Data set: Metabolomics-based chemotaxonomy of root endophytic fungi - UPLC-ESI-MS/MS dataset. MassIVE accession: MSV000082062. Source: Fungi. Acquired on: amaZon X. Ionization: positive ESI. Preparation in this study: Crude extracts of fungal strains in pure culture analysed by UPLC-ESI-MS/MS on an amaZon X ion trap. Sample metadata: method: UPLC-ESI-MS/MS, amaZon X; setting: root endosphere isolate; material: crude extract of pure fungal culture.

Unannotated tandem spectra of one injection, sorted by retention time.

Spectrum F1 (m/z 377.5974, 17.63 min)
strong (>30%): 251.111 293.184
medium (5-30%): 183.119 252.140 253.137 283.217 294.189 297.224 307.194 335.197

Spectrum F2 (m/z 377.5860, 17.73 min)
strong (>30%): 251.140 293.203
medium (5-30%): 183.085 227.162 252.156 253.137 283.239 294.192 297.202 307.183

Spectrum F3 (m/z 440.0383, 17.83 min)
strong (>30%): 422.191
medium (5-30%): 172.009 225.144 227.152 239.071 251.112 269.089 404.227 420.192 423.190

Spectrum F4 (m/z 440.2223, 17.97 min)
strong (>30%): 422.194
medium (5-30%): 172.013 195.991 225.116 227.131 251.115 269.122 404.138 420.208 423.200

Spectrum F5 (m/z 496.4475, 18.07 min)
strong (>30%): 309.933 428.019 438.054 440.043 466.086 468.124 470.128 476.035 478.109 479.093

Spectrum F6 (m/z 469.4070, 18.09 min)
strong (>30%): 299.298 328.164 337.141 339.138 385.225 392.224 393.213 406.241 427.233 434.213

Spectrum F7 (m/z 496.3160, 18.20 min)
strong (>30%): 270.017 418.149 454.030 474.783 476.120 477.106 478.143 479.137
medium (5-30%): 309.991 468.031

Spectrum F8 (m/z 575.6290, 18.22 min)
strong (>30%): 478.094 489.084 528.092 535.095 552.075 556.115
medium (5-30%): 490.090 529.089 534.105 553.173

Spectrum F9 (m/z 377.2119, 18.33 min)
strong (>30%): 251.145 293.195 307.244
medium (5-30%): 183.105 197.116 249.066 252.179 253.133 283.176 361.193

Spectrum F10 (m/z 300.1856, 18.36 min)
strong (>30%): 218.950 237.067 279.980 283.150
medium (5-30%): 180.007 200.990 276.722 281.980 282.299 283.987

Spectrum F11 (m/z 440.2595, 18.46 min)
strong (>30%): 422.200
medium (5-30%): 154.020 172.057 225.151 227.176 251.175 269.146 404.235 420.215 423.211

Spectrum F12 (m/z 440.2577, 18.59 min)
strong (>30%): 422.203
medium (5-30%): 172.054 225.116 227.101 251.180 252.133 269.146 404.158 420.133 423.177

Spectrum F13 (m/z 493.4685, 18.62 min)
strong (>30%): 475.076 476.083
medium (5-30%): 432.025 433.133 435.047 447.195 449.091 474.146 477.110 478.063

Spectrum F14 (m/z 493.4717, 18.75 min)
strong (>30%): 432.162 475.108 476.096
medium (5-30%): 267.927 421.060 433.131 449.130 451.127 474.079 477.129

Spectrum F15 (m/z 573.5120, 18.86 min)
strong (>30%): 513.706 527.742
medium (5-30%): 511.742 514.698 525.762 528.170 528.668 533.525 533.990 535.943

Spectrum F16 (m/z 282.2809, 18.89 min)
strong (>30%): 179.975 205.058 247.256 265.216
medium (5-30%): 121.071 191.105 245.274 254.958 259.785 263.196

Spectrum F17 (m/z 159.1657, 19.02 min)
strong (>30%): 115.019 115.967 138.933 141.910

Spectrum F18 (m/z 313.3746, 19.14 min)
strong (>30%): 109.121 149.074 221.147 239.050 257.226 283.705
medium (5-30%): 103.053 248.971 252.867 287.231

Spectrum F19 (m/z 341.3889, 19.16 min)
strong (>30%): 123.140 127.083 137.081 150.924 228.151 285.236 322.226
medium (5-30%): 246.209 295.087 323.944

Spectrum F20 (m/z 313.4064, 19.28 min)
strong (>30%): 109.060 110.122 123.135 137.132 257.236 293.882 296.075
medium (5-30%): 111.146 269.782 308.210

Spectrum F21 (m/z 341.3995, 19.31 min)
strong (>30%): 109.040 111.108 266.322 281.095 285.178 294.871 304.306 307.241 312.201 320.227
